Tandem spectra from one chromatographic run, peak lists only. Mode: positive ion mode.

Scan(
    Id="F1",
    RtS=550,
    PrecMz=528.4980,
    data=[(95.0854,4),(109.1016,3),(219.2111,2),(226.2531,6),(238.2539,11),(254.2429,2),(256.2606,18),(257.2636,5),(258.2331,2),(266.2481,2),(272.2551,4),(312.2501,4),(492.4821,6),(493.4843,3),(510.4884,80),(511.4936,26),(512.4942,6),(525.2809,2),(525.3505,2),(526.3571,3),(526.4304,2),(528.4992,100)]
)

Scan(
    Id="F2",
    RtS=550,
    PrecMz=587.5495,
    data=[(80.9480,3),(117.0910,14),(137.1079,3),(175.1326,18),(233.1718,7),(262.1902,3),(312.3124,3),(344.2236,3),(349.2592,3),(352.2663,4),(400.3211,3),(454.6765,3),(558.0439,3),(562.5309,3),(569.4385,2),(583.8878,3),(584.4061,5),(584.4546,6),(584.8084,6),(585.3885,6),(585.4712,3),(587.5482,100)]
)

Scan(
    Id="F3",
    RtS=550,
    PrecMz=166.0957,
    data=[(83.0581,2),(107.0570,2),(123.0895,3),(124.0327,3),(124.0857,74),(125.0719,3),(125.0848,5),(138.0926,2),(143.9257,3),(148.0875,7),(149.0787,3),(150.0619,2),(152.9591,2),(166.0975,100)]
)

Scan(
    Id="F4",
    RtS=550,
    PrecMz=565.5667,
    data=[(281.2947,13),(282.2784,50),(283.2804,10),(284.2851,1),(299.3054,13),(300.3089,4),(309.3258,10),(310.3099,48),(311.3127,15),(312.3167,1),(327.3376,12),(328.3396,5),(565.5663,100)]
)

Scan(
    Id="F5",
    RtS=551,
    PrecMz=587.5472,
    data=[(87.0447,3),(98.9826,3),(99.0814,5),(108.0847,2),(115.0766,2),(117.0891,17),(119.0954,2),(135.1107,2),(146.1105,7),(149.0604,2),(154.0563,2),(175.1320,11),(233.1720,4),(234.1728,2),(262.2013,3),(289.2025,2),(311.2876,3),(583.4512,2),(584.4573,26),(585.3907,4),(585.4548,6),(587.5477,100)]
)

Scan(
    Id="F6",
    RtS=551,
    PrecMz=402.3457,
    data=[(89.0564,9),(110.0712,5),(123.0418,4),(132.1043,10),(136.0479,7),(137.0554,17),(138.0660,11),(149.0910,8),(150.0733,6),(151.0692,6),(159.0828,6),(160.0823,5),(161.0943,7),(164.1478,4),(177.0891,47),(192.1107,4),(291.7279,10),(327.1886,7),(400.3141,9),(402.3474,100)]
)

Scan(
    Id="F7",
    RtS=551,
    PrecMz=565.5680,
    data=[(281.2954,10),(282.2778,54),(283.2811,11),(284.2835,2),(299.3044,13),(300.3094,3),(309.3263,9),(310.3103,53),(311.3107,13),(312.3198,2),(327.3377,12),(328.3424,3),(563.3708,1),(565.5661,100)]
)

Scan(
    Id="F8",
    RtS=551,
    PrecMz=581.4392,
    data=[(84.0538,1),(97.0978,1),(180.1725,1),(181.8835,1),(197.1941,1),(245.2205,1),(263.2474,1),(264.2673,1),(299.3042,1),(342.1528,1),(367.3521,1),(368.3535,1),(387.3624,1),(429.2423,1),(558.0062,1),(562.4712,1),(564.4979,1),(579.2939,1),(579.3325,1),(579.5024,1),(579.5536,1),(581.4390,100)]
)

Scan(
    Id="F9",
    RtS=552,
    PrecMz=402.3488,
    data=[(97.0132,5),(109.1040,5),(124.0499,4),(134.0672,5),(135.0814,6),(137.0582,34),(138.0712,9),(149.1315,6),(150.0670,12),(151.0716,7),(162.0630,6),(163.0707,6),(177.0872,28),(191.1033,5),(205.1152,7),(233.1465,4),(254.1543,5),(400.2324,3),(402.3516,100)]
)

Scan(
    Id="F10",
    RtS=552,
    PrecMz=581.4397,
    data=[(167.1392,1),(177.1153,1),(194.1249,1),(222.2351,1),(228.2022,1),(235.1821,1),(239.2009,1),(263.2393,1),(278.2448,1),(281.2455,1),(283.2603,2),(286.1837,1),(296.2592,1),(367.3530,1),(421.6981,1),(482.3152,1),(524.5192,1),(562.5187,1),(579.3577,1),(579.4286,1),(579.5435,2),(581.4387,100)]
)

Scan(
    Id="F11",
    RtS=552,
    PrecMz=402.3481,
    data=[(123.0404,5),(136.0519,10),(137.0597,31),(138.0656,27),(150.0680,14),(162.0654,6),(177.0915,30),(190.8957,6),(191.0967,6),(283.2571,4),(363.2225,7),(400.3112,11),(400.3781,5),(402.3484,100)]
)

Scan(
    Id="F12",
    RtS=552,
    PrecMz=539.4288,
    data=[(87.0411,6),(91.0586,8),(112.1204,6),(136.1220,7),(237.2230,6),(239.1641,6),(252.2737,7),(282.2782,66),(282.9155,6),(283.2609,10),(299.2999,9),(309.1072,6),(372.1014,8),(413.8594,9),(522.4775,17),(524.5048,6),(536.4929,10),(536.6003,7),(537.4811,6),(537.5374,35),(537.6124,10),(539.4308,100)]
)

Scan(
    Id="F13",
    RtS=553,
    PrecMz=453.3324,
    data=[(97.0630,6),(97.0947,6),(98.9810,6),(99.1161,6),(117.0856,7),(137.1353,6),(186.1333,9),(187.0361,44),(188.0353,7),(255.2071,7),(263.2434,7),(438.3178,5),(451.0580,5),(451.3777,7),(453.3341,100)]
)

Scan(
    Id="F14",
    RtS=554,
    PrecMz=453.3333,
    data=[(85.0937,3),(98.9834,6),(104.9519,4),(121.1026,4),(148.0472,4),(179.1742,6),(187.0338,53),(188.0268,4),(189.0391,5),(198.9953,4),(201.0531,5),(215.0609,4),(226.2137,3),(254.2793,3),(295.1201,3),(298.2663,3),(399.3499,3),(435.3557,3),(453.3378,100)]
)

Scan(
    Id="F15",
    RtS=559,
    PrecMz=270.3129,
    data=[(85.1045,7),(98.0595,5),(111.0457,4),(189.1096,6),(230.1404,5),(230.2396,4),(245.2010,7),(250.9447,4),(270.3146,100)]
)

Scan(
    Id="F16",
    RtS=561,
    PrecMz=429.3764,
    data=[(104.0628,7),(121.1030,6),(137.0948,8),(145.1006,7),(146.0225,6),(149.1352,7),(163.1130,12),(165.0895,42),(167.0648,6),(175.1075,10),(190.1310,8),(191.0997,11),(193.0813,19),(200.9097,9),(203.0990,17),(205.1196,7),(217.1186,8),(221.1236,9),(360.7077,7),(361.3615,9),(427.3039,35),(429.3718,100)]
)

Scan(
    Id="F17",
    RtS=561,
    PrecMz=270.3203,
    data=[(85.0983,96),(199.1119,83),(228.0978,100),(230.1334,79),(254.0985,96)]
)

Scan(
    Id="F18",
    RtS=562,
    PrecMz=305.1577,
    data=[(82.9456,5),(97.0689,4),(140.0665,6),(168.0335,4),(199.1675,3),(203.0735,4),(212.2316,4),(303.1218,4),(303.1483,3),(305.1552,100)]
)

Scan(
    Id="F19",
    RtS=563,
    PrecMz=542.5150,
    data=[(83.0853,6),(86.1037,5),(97.0977,14),(139.0754,6),(187.8878,7),(226.2547,5),(240.2678,5),(252.2682,34),(270.2785,28),(272.2494,8),(282.2803,6),(284.2875,6),(316.2793,5),(330.2480,5),(349.3366,5),(472.3333,9),(506.4843,9),(522.8347,4),(524.5038,100),(525.5070,46),(540.5276,10),(542.5136,76)]
)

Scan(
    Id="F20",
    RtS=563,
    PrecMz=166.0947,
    data=[(97.0740,3),(124.0503,2),(124.0847,68),(125.0844,11),(148.0854,8),(166.0958,100)]
)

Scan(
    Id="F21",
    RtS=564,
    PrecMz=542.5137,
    data=[(81.0689,3),(83.0862,3),(240.2698,5),(241.2692,4),(252.2684,20),(253.2696,7),(254.2465,2),(270.2814,23),(271.2779,8),(272.2572,11),(312.2482,4),(343.3138,2),(480.4750,2),(506.4953,6),(507.4958,7),(524.4442,3),(524.5043,92),(525.5093,31),(526.5100,6),(527.5069,2),(540.5466,2),(542.5163,100)]
)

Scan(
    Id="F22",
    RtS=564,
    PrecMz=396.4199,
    data=[(109.0639,4),(116.1009,5),(200.2041,5),(227.2026,4),(242.1704,4),(256.2666,3),(286.0973,5),(301.9923,5),(319.2622,5),(335.1631,3),(377.3255,3),(394.4162,3),(396.4197,100)]
)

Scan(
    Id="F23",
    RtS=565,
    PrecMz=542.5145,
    data=[(226.2544,2),(240.2680,8),(252.2681,20),(253.2710,7),(270.2780,29),(271.2823,7),(272.2570,6),(476.4898,2),(506.4954,6),(507.4917,3),(524.5038,86),(525.5074,26),(526.5097,7),(542.5142,100)]
)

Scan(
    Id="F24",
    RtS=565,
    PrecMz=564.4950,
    data=[(133.0228,5),(133.0880,6),(159.1144,6),(193.1336,7),(228.1990,6),(230.0971,6),(282.2782,64),(283.2815,10),(289.2570,6),(299.3047,23),(309.3309,7),(310.3121,65),(328.3373,11),(432.8492,6),(517.3257,7),(546.4960,10),(550.5099,5),(560.9449,9),(561.3218,21),(561.3630,10),(562.3752,12),(564.5019,100)]
)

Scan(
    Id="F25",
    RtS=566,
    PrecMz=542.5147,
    data=[(83.0847,2),(240.2663,4),(252.2671,17),(253.2690,4),(270.2774,20),(271.2807,4),(272.2607,6),(273.2623,2),(288.2867,2),(476.4864,2),(506.4947,7),(507.4987,4),(524.5048,79),(525.5089,27),(526.5118,4),(542.5146,100)]
)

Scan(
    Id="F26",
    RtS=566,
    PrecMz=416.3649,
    data=[(123.0783,4),(137.0583,6),(150.0658,13),(151.0728,94),(161.0928,10),(173.0953,4),(177.0877,4),(187.1071,7),(190.9019,4),(191.1060,32),(197.1295,6),(205.1210,14),(206.1008,4),(219.1396,6),(239.1739,4),(264.1196,4),(333.2412,6),(359.3040,5),(388.3207,4),(389.2096,4),(414.3818,7),(416.3650,100)]
)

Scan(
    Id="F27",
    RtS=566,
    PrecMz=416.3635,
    data=[(93.0601,3),(135.9935,2),(150.0659,6),(151.0735,53),(152.0784,6),(165.1637,2),(173.0999,3),(177.0869,4),(191.1041,11),(193.2016,2),(202.1372,2),(205.1133,3),(219.1330,3),(293.1520,2),(351.0036,2),(371.2390,2),(378.0350,2),(381.0542,2),(385.2361,2),(388.3347,2),(414.3848,4),(416.3639,100)]
)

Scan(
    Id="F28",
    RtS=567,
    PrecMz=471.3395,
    data=[(87.0422,4),(104.9921,23),(166.0914,4),(197.0692,3),(217.1195,5),(231.0721,4),(305.0937,3),(306.1445,6),(411.3078,3),(468.2908,5),(468.5391,7),(469.2035,10),(469.5447,6),(471.3400,100)]
)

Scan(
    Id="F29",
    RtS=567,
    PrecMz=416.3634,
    data=[(82.0732,3),(119.0830,3),(122.0468,4),(123.0766,6),(138.0691,3),(142.1630,4),(148.0551,4),(150.0701,13),(151.0734,65),(152.0778,9),(157.1189,3),(164.1163,3),(177.0907,9),(189.1244,4),(190.0966,4),(191.1049,26),(192.1157,11),(205.1259,13),(219.1441,4),(233.1467,6),(372.7701,3),(416.3627,100)]
)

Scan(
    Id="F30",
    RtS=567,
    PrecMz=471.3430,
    data=[(83.0857,7),(98.9827,5),(105.9856,5),(133.1070,4),(141.0653,4),(161.0718,6),(187.0277,4),(386.1577,4),(429.3626,3),(468.5471,7),(469.3091,4),(469.5504,5),(471.3412,100)]
)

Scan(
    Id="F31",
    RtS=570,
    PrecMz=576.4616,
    data=[(221.1369,5),(226.8896,8),(240.0011,5),(243.2203,8),(256.2683,4),(311.3053,15),(313.2879,5),(352.2330,5),(353.2155,4),(451.0074,7),(464.4415,7),(493.4313,7),(494.2171,5),(502.2622,9),(509.2164,5),(517.2239,9),(523.2375,5),(572.8949,21),(573.3438,7),(573.4000,26),(573.8851,15),(576.4606,100)]
)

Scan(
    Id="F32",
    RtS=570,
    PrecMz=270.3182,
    data=[(82.9428,71),(83.1077,47),(94.9820,82),(101.0649,74),(146.0817,82),(147.0117,100),(170.9622,47),(206.8176,91),(212.0839,71),(213.1102,62),(251.1661,74),(254.2438,53)]
)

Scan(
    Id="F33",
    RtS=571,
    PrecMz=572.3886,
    data=[(87.0413,8),(89.0608,6),(161.1252,4),(171.0298,5),(212.2031,4),(227.1954,13),(228.1995,4),(264.2634,4),(311.2904,6),(388.1733,6),(449.2132,4),(510.4841,3),(512.4918,4),(514.1910,8),(551.5081,4),(553.4310,3),(569.3149,15),(569.4756,9),(569.5613,4),(570.3265,7),(570.4158,21),(572.3904,100)]
)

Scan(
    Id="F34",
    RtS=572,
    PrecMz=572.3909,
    data=[(81.0666,6),(152.0091,6),(157.1125,11),(167.0864,6),(169.0763,6),(173.1240,6),(215.1267,6),(256.2501,6),(268.2362,6),(309.2011,8),(330.2587,7),(393.3264,11),(437.3196,6),(458.2615,8),(507.3545,8),(513.4927,6),(552.5421,12),(569.2781,6),(569.5988,6),(570.4034,12),(570.5533,8),(572.3901,100)]
)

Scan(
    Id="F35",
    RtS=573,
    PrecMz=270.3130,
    data=[(173.0888,4),(212.1005,5),(214.0954,4),(217.1107,4),(230.1380,16),(268.2617,3),(270.3161,100)]
)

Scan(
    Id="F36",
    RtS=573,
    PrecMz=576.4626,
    data=[(98.0703,2),(157.1175,3),(226.8804,2),(281.2579,2),(310.2998,3),(314.2533,2),(333.2440,3),(333.3001,3),(338.2287,2),(421.2411,2),(503.3188,2),(511.3441,2),(515.2740,2),(557.4442,2),(558.5148,4),(573.3575,9),(573.4706,3),(574.0197,4),(574.2944,4),(574.4068,6),(574.4970,3),(576.4604,100)]
)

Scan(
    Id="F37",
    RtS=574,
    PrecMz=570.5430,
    data=[(117.0243,7),(184.0670,7),(190.1873,11),(256.2651,12),(257.2616,10),(266.2841,34),(280.2957,9),(284.2920,25),(285.3086,10),(294.1143,8),(310.2735,12),(311.2800,8),(510.4842,40),(512.5309,7),(534.5231,17),(552.4879,13),(552.5369,64),(553.5351,19),(554.5469,8),(555.5565,7),(568.5657,10),(570.5455,100)]
)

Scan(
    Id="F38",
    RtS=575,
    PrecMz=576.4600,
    data=[(98.0213,8),(117.0877,7),(142.0955,5),(147.0351,5),(149.1346,8),(175.1358,8),(258.2672,7),(262.9389,6),(294.3136,6),(310.3076,7),(314.2545,5),(331.2143,7),(503.4107,6),(507.0467,9),(516.3379,6),(556.4500,7),(573.3715,13),(573.4907,11),(573.5582,7),(573.8934,7),(574.3627,12),(576.4598,100)]
)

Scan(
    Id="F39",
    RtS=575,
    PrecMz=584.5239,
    data=[(143.1048,4),(247.2411,4),(252.2679,26),(253.2683,7),(265.2538,8),(266.2487,4),(270.2766,13),(272.2644,4),(283.2591,26),(506.4870,15),(507.4978,5),(524.4079,4),(524.5050,100),(525.5104,36),(526.5149,11),(529.5001,6),(542.5059,4),(566.5144,60),(567.5148,19),(568.5157,6),(582.5441,4),(584.5262,79)]
)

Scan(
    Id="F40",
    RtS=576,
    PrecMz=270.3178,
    data=[(85.1005,14),(124.0870,4),(147.0740,4),(162.9997,5),(188.1122,3),(211.1287,3),(213.1175,2),(215.1151,3),(230.1469,3),(231.1222,2),(270.3145,100)]
)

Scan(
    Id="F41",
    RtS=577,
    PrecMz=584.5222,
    data=[(252.2672,28),(253.2756,5),(264.2713,4),(273.2592,4),(283.2795,6),(292.9742,4),(295.2602,3),(296.2606,5),(489.4962,4),(506.4985,16),(507.4915,4),(524.5026,93),(524.7892,3),(525.5056,24),(543.5182,5),(566.5115,49),(567.1624,3),(567.5192,21),(568.5174,4),(581.2938,4),(582.5536,4),(584.5246,100)]
)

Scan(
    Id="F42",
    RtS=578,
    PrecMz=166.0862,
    data=[(83.0567,5),(108.9965,4),(124.0858,100),(125.0726,9),(148.0760,5)]
)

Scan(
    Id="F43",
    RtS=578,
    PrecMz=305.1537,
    data=[(91.0509,5),(92.0573,7),(140.0656,4),(183.0838,5),(185.8918,3),(258.0068,4),(258.2760,5),(261.1434,4),(262.1354,4),(303.1396,10),(303.2462,3),(303.3039,5),(305.1542,100)]
)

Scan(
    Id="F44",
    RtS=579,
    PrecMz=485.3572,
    data=[(119.0011,7),(133.0192,8),(177.0515,6),(251.1411,10),(283.1440,8),(283.2655,10),(291.1920,6),(296.2996,12),(384.3264,5),(418.9674,7),(422.1664,7),(482.2579,12),(483.4171,9),(483.4512,6),(483.5687,8),(485.3564,100)]
)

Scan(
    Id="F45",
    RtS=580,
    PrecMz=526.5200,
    data=[(242.2443,4),(252.2577,4),(256.2638,8),(257.2637,3),(266.2838,8),(270.2746,17),(271.2753,6),(284.2895,5),(285.3126,5),(289.2460,3),(347.2590,5),(411.1569,3),(457.3616,3),(491.1797,3),(506.5340,3),(508.5057,33),(509.5114,25),(510.5179,8),(523.2919,3),(523.6094,12),(524.2908,3),(526.5212,100)]
)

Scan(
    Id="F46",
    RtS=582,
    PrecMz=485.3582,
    data=[(104.9918,17),(119.0039,12),(148.9575,7),(177.1084,10),(239.1435,10),(244.1622,5),(271.1975,8),(411.3177,5),(417.8919,9),(426.9516,5),(437.3374,5),(482.2737,6),(482.5529,11),(483.3605,8),(485.3597,100)]
)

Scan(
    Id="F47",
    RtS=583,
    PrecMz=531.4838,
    data=[(87.0433,8),(101.0681,8),(169.1569,7),(250.2640,7),(256.2645,5),(259.2596,8),(261.1029,7),(281.2423,5),(424.7870,5),(453.0599,5),(497.4147,5),(517.4058,5),(529.3613,8),(529.4127,14),(531.4870,100)]
)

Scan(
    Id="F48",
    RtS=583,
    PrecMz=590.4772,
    data=[(161.1080,4),(211.2401,3),(263.2444,2),(282.8968,3),(286.1100,3),(312.2988,4),(324.2656,3),(348.2809,3),(349.2523,4),(418.9217,2),(443.2947,3),(473.9732,2),(495.3912,3),(513.2614,2),(570.4222,3),(587.4116,5),(587.5466,16),(588.4185,5),(588.4849,5),(588.5657,6),(588.9079,3),(590.4770,100)]
)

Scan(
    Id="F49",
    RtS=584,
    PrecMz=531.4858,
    data=[(101.0708,6),(242.2850,3),(284.3033,3),(319.1938,3),(362.9279,3),(436.9373,3),(439.8075,3),(488.9958,3),(489.8632,2),(507.3435,3),(509.3259,4),(510.5127,2),(523.8843,3),(527.4081,3),(528.5320,6),(529.3762,7),(529.4370,4),(531.4859,100)]
)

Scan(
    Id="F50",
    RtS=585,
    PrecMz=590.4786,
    data=[(136.8781,3),(218.9239,3),(302.1662,2),(309.3291,3),(310.3085,8),(338.8848,5),(350.7758,3),(366.2609,2),(385.2212,3),(395.3283,2),(415.3512,3),(419.0817,3),(504.3047,3),(510.3014,2),(562.4490,2),(587.0845,2),(587.4154,12),(587.5447,14),(588.4019,6),(588.5485,9),(588.8768,2),(590.4781,100)]
)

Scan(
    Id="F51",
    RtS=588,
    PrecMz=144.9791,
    data=[(85.0397,5),(121.9647,100),(131.9599,24),(144.9806,26)]
)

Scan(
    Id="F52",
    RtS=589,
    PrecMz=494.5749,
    data=[(77.0785,54),(98.9816,83),(164.0374,54),(177.1143,52),(187.0368,37),(209.1864,67),(270.3238,100),(274.8000,41),(283.1702,37),(332.7988,39),(345.9894,59),(356.2215,35),(437.1926,39),(457.3297,41),(476.4450,43),(492.4423,37)]
)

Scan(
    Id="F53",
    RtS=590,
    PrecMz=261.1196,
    data=[(161.0744,100),(178.1165,73),(217.1819,49),(259.0945,61)]
)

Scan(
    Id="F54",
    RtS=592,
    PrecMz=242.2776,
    data=[(161.0418,100),(176.0963,50),(201.1107,45),(203.0971,52)]
)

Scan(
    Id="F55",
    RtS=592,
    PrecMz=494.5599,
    data=[(85.1005,55),(111.1186,71),(158.9656,69),(175.1509,90),(254.2815,45),(270.3153,100),(274.7990,31),(284.2695,69),(311.0755,71),(352.2924,59),(359.1518,31),(371.3793,55),(378.1952,41),(384.8288,61),(433.2984,47),(435.3594,39),(479.3607,45),(492.4537,45),(492.5405,47)]
)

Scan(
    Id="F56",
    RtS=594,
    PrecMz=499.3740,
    data=[(89.8969,3),(131.0696,4),(133.0219,8),(167.0622,4),(177.1637,6),(184.8844,4),(203.1236,3),(285.0575,6),(357.1557,3),(383.0941,6),(451.3634,3),(457.3408,6),(496.2792,7),(496.3602,3),(496.5678,24),(497.1964,5),(497.2422,15),(497.5858,7),(499.3695,100)]
)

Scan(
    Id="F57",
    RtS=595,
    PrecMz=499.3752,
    data=[(87.0434,4),(133.0235,21),(171.1200,2),(206.1389,3),(272.1514,2),(277.2158,3),(303.1439,3),(317.9269,2),(411.3098,2),(424.0699,3),(429.3375,2),(437.2012,2),(457.3495,5),(475.1270,2),(495.2131,2),(496.3260,4),(496.5714,22),(496.8299,3),(497.2334,4),(497.2854,2),(497.3583,4),(499.3716,100)]
)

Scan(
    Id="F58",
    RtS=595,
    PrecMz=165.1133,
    data=[(107.0557,10),(122.0810,19),(123.0783,16),(123.0975,10),(124.0876,100),(133.0905,11),(147.0869,17),(148.0840,21),(165.1101,99)]
)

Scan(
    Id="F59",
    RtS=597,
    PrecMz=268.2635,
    data=[(83.0864,39),(85.0998,33),(90.9768,30),(104.0897,38),(149.1310,48),(183.1093,34),(209.0981,34),(221.1359,52),(234.0934,31),(250.1224,41),(268.2627,100)]
)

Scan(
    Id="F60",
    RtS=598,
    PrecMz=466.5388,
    data=[(133.0767,4),(154.0829,3),(158.9608,2),(187.0356,3),(228.9563,2),(233.0235,2),(239.1484,3),(298.9142,3),(310.3081,2),(419.1338,2),(431.0774,2),(466.5350,100)]
)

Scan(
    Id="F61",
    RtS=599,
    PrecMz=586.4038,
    data=[(83.0828,8),(86.1038,9),(89.0560,11),(95.0831,10),(99.1167,10),(121.1015,8),(198.1380,8),(280.3118,9),(298.2770,10),(298.3155,20),(312.2917,9),(348.1758,8),(517.2238,9),(523.4494,9),(543.0468,11),(566.5486,20),(567.5604,12),(583.4521,8),(583.8183,10),(584.3467,12),(584.5660,34),(586.4050,100)]
)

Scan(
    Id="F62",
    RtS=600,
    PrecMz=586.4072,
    data=[(111.1172,8),(115.0750,7),(155.1230,10),(163.7981,13),(232.9399,10),(280.3047,9),(298.2814,9),(318.3303,8),(340.2845,13),(340.3257,12),(418.9858,8),(442.9523,7),(545.3610,8),(548.5282,8),(566.5694,11),(583.3763,10),(583.8965,13),(584.0677,9),(584.3954,7),(584.4438,16),(584.5652,39),(586.4064,100)]
)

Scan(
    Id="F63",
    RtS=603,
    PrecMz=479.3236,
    data=[(98.9837,17),(124.9414,5),(158.9583,5),(191.1097,4),(226.9555,4),(242.9329,4),(277.2814,6),(311.1312,14),(337.3233,5),(431.3471,12),(432.3501,8),(435.2349,4),(476.9568,7),(477.1700,5),(479.3243,100)]
)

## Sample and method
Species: Homo sapiens
Acquired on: maXis impact HD
Method: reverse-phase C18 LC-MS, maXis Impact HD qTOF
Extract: 90% ethanol-water
Material: stool (fecal swab)
Project: American Gut Phase 1 - Metabolomics
Repository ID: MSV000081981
